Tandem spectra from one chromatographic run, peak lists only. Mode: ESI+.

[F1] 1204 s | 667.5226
>20%: m/z 177.208 / 221.226 / 265.173 / 309.287 / 341.354 / 385.360 / 415.378 / 579.487 / 623.535
<20%: m/z 133.179 / 161.118 / 175.160 / 253.156 / 266.211 / 267.260 / 283.257 / 298.296 / 310.292 / 311.321 / 327.348 / 353.308 / 371.335 / 386.392 / 397.438 / 416.466 / 429.336 / 447.406 / 473.222 / 491.459 / 535.577 / 561.507 / 580.488 / 622.825 / 624.621 / 648.942 / 649.597

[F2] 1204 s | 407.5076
>20%: m/z 360.369 / 361.425
<20%: m/z 362.371

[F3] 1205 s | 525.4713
>20%: m/z 133.088 / 177.120 / 221.221 / 243.144 / 265.265 / 287.104 / 371.354 / 437.450 / 481.435
<20%: m/z 178.152 / 179.209 / 199.093 / 222.272 / 244.271 / 266.243 / 267.300 / 283.291 / 288.280 / 309.328 / 327.309 / 328.374 / 331.194 / 349.405 / 353.339 / 354.247 / 372.386 / 393.470 / 419.170 / 438.423 / 482.486 / 495.305 / 506.526 / 507.498 / 508.534

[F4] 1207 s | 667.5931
>20%: m/z 177.163 / 221.139 / 265.187 / 309.363 / 341.331 / 385.333 / 415.377 / 579.498 / 623.550
<20%: m/z 178.197 / 179.184 / 223.222 / 239.200 / 253.124 / 266.169 / 283.179 / 297.342 / 327.312 / 353.253 / 371.328 / 386.308 / 397.386 / 398.406 / 416.383 / 429.147 / 447.479 / 448.381 / 473.188 / 491.366 / 535.440 / 536.635 / 561.305 / 562.436 / 580.475 / 624.672 / 649.478

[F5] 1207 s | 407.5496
>20%: m/z 360.346 / 361.419

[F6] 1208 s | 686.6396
>20%: m/z 667.555 / 668.543
<20%: m/z 341.280 / 385.307 / 415.353 / 669.601

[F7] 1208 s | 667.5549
>20%: m/z 177.088 / 265.184 / 309.273 / 341.320 / 385.472 / 415.443 / 579.489 / 623.430
<20%: m/z 161.172 / 221.125 / 222.192 / 223.281 / 253.239 / 266.260 / 267.284 / 297.349 / 310.242 / 327.399 / 342.412 / 353.312 / 371.349 / 372.330 / 384.831 / 386.408 / 397.399 / 416.459 / 447.424 / 473.215 / 491.489 / 517.395 / 535.585 / 536.456 / 561.312 / 580.616 / 624.528 / 649.204

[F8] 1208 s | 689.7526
>20%: m/z 670.467 / 671.568
<20%: m/z 305.177 / 387.299 / 417.412 / 599.051 / 600.139 / 620.580 / 621.670 / 672.624 / 687.648

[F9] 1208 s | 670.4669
>20%: m/z 265.157 / 310.121 / 342.292 / 343.767 / 385.300 / 386.405 / 387.403 / 388.331 / 416.327 / 417.334 / 418.343 / 581.581 / 582.591 / 626.722 / 652.424
<20%: m/z 179.190 / 222.244 / 223.261 / 266.243 / 267.286 / 298.360 / 311.244 / 341.172 / 355.306 / 371.451 / 414.824 / 419.336 / 432.406 / 443.878 / 450.485 / 564.503 / 583.581 / 627.868 / 635.719 / 651.564 / 653.475

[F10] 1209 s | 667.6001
>20%: m/z 177.183 / 221.206 / 265.202 / 309.218 / 341.326 / 385.396 / 415.339 / 579.504 / 623.535
<20%: m/z 175.208 / 178.207 / 205.206 / 223.231 / 253.236 / 266.288 / 283.149 / 297.265 / 298.197 / 327.291 / 342.335 / 353.326 / 371.440 / 386.436 / 397.392 / 416.481 / 428.934 / 447.518 / 448.758 / 473.332 / 491.448 / 535.437 / 536.621 / 561.462 / 580.626 / 624.594 / 649.525

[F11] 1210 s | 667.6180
>20%: m/z 177.217 / 221.180 / 265.122 / 309.174 / 341.323 / 385.253 / 415.349 / 579.560 / 623.461
<20%: m/z 133.146 / 161.111 / 175.156 / 205.142 / 222.270 / 223.272 / 253.096 / 266.134 / 283.059 / 298.358 / 310.225 / 327.315 / 342.277 / 353.263 / 371.215 / 372.240 / 386.285 / 397.381 / 416.446 / 429.149 / 473.226 / 491.522 / 535.506 / 561.341 / 580.534 / 624.514 / 649.310

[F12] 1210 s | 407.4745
>20%: m/z 360.380 / 361.417
<20%: m/z 362.411

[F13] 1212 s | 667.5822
>20%: m/z 177.150 / 221.230 / 265.210 / 309.199 / 341.321 / 385.315 / 415.372 / 579.389 / 623.473
<20%: m/z 133.163 / 161.119 / 178.212 / 205.095 / 219.134 / 222.173 / 223.221 / 253.258 / 266.302 / 297.332 / 327.285 / 342.326 / 353.271 / 354.269 / 371.310 / 386.331 / 397.378 / 416.315 / 429.438 / 473.315 / 517.326 / 535.486 / 536.562 / 561.236 / 580.534 / 624.588 / 649.305

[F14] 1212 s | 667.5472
>20%: m/z 177.165 / 221.118 / 265.273 / 309.235 / 341.364 / 385.292 / 415.275 / 579.482 / 623.515
<20%: m/z 133.153 / 183.150 / 205.163 / 223.132 / 266.143 / 267.121 / 283.236 / 327.219 / 342.410 / 353.278 / 354.406 / 371.345 / 386.380 / 397.257 / 398.411 / 416.325 / 447.524 / 473.179 / 491.561 / 492.502 / 535.432 / 561.002 / 561.807 / 580.485 / 624.648 / 649.370 / 650.459

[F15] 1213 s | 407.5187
>20%: m/z 360.388 / 361.352
<20%: m/z 362.442

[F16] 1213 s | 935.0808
>20%: m/z 283.304 / 309.380
<20%: m/z 368.414 / 591.711 / 623.681 / 624.745 / 625.740 / 652.747 / 653.744 / 915.687 / 916.726 / 917.760 / 918.749 / 932.965

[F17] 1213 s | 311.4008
>20%: m/z 247.276 / 309.280
<20%: m/z 92.995 / 95.010 / 161.208 / 163.167 / 203.169 / 217.150

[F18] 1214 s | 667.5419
>20%: m/z 177.210 / 221.191 / 265.240 / 309.298 / 341.344 / 353.284 / 385.273 / 415.306 / 579.517 / 623.446
<20%: m/z 175.220 / 205.107 / 223.141 / 249.111 / 283.351 / 310.362 / 327.271 / 339.419 / 342.327 / 354.282 / 371.341 / 383.436 / 386.337 / 397.218 / 398.333 / 416.351 / 429.199 / 448.458 / 491.566 / 535.591 / 536.568 / 561.412 / 577.450 / 580.604 / 624.685 / 649.548

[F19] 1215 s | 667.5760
>20%: m/z 177.230 / 221.245 / 265.244 / 309.202 / 341.282 / 385.185 / 415.318 / 579.539 / 623.489
<20%: m/z 133.178 / 161.170 / 178.178 / 222.180 / 223.164 / 253.291 / 267.218 / 283.244 / 310.349 / 327.190 / 342.356 / 353.222 / 354.338 / 371.215 / 386.347 / 397.238 / 416.282 / 428.994 / 447.534 / 491.578 / 517.188 / 535.443 / 536.561 / 561.420 / 580.505 / 624.700 / 649.355

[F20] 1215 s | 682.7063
>20%: m/z 665.451 / 666.527 / 667.524
<20%: m/z 221.255 / 265.233 / 383.298 / 415.382 / 577.461 / 621.530 / 663.815

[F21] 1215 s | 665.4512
>20%: m/z 177.212 / 221.233 / 265.287 / 309.303 / 339.357 / 383.260 / 415.321 / 577.678 / 608.516 / 621.602
<20%: m/z 133.084 / 179.167 / 266.254 / 283.182 / 295.322 / 310.350 / 327.383 / 340.314 / 353.240 / 371.358 / 384.355 / 397.364 / 416.357 / 489.564 / 490.541 / 515.719 / 551.421 / 553.284 / 559.393 / 578.686 / 607.337 / 609.688 / 620.484 / 622.669 / 646.874 / 648.694

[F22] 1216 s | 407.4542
>20%: m/z 360.417 / 361.360
<20%: m/z 362.393

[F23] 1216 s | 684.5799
>20%: m/z 667.556 / 668.606
<20%: m/z 177.188 / 265.286 / 309.339 / 341.303 / 385.264 / 415.312 / 665.518 / 666.788

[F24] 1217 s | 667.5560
>20%: m/z 177.212 / 221.219 / 265.192 / 309.206 / 341.298 / 385.308 / 415.365 / 579.518 / 623.451
<20%: m/z 133.145 / 161.140 / 223.240 / 310.262 / 327.221 / 339.241 / 340.683 / 342.376 / 353.225 / 371.418 / 383.226 / 384.668 / 386.357 / 397.278 / 416.330 / 429.296 / 448.488 / 517.222 / 533.569 / 535.358 / 561.509 / 577.565 / 578.663 / 580.589 / 621.503 / 624.567 / 649.234

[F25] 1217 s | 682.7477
>20%: m/z 665.633 / 666.554 / 667.502
<20%: m/z 221.220 / 265.253 / 309.308 / 339.363 / 383.430 / 415.290 / 577.579 / 663.482 / 664.976

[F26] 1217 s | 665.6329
>20%: m/z 177.173 / 265.239 / 309.291 / 339.285 / 383.193 / 415.362 / 577.536 / 608.573 / 621.577
<20%: m/z 133.169 / 175.167 / 195.169 / 221.064 / 223.097 / 283.352 / 293.353 / 327.290 / 337.287 / 340.417 / 353.344 / 371.358 / 381.442 / 384.407 / 397.410 / 416.365 / 427.276 / 445.453 / 489.450 / 533.590 / 559.364 / 560.199 / 578.591 / 607.529 / 609.553 / 622.516 / 647.410

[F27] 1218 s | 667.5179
>20%: m/z 177.220 / 221.230 / 265.222 / 309.335 / 341.327 / 385.273 / 415.268 / 579.596 / 623.512
<20%: m/z 133.169 / 161.197 / 223.259 / 253.214 / 266.255 / 283.143 / 310.317 / 327.308 / 342.415 / 353.235 / 371.219 / 372.264 / 386.270 / 397.269 / 398.171 / 416.289 / 429.131 / 447.412 / 448.500 / 492.363 / 517.247 / 535.606 / 536.646 / 561.319 / 580.617 / 624.665 / 649.374

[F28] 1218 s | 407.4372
>20%: m/z 360.427 / 361.353
<20%: m/z 362.407

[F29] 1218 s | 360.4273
>20%: m/z 257.503 / 327.424 / 341.149 / 343.091

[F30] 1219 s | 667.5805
>20%: m/z 177.143 / 221.179 / 265.252 / 309.204 / 341.384 / 383.339 / 385.335 / 415.371 / 579.543 / 623.528
<20%: m/z 175.133 / 223.265 / 253.165 / 266.241 / 283.220 / 297.276 / 327.115 / 339.367 / 342.395 / 353.245 / 371.330 / 386.279 / 397.355 / 416.418 / 447.653 / 491.081 / 491.742 / 535.547 / 561.367 / 577.578 / 578.688 / 580.687 / 621.472 / 622.474 / 624.631 / 649.422

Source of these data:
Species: Halalkaliarchaeum desulfuricum
Acquired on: LTQ XL
Material: archaeal biomass lipid extract
Setting: hypersaline lake isolate
Data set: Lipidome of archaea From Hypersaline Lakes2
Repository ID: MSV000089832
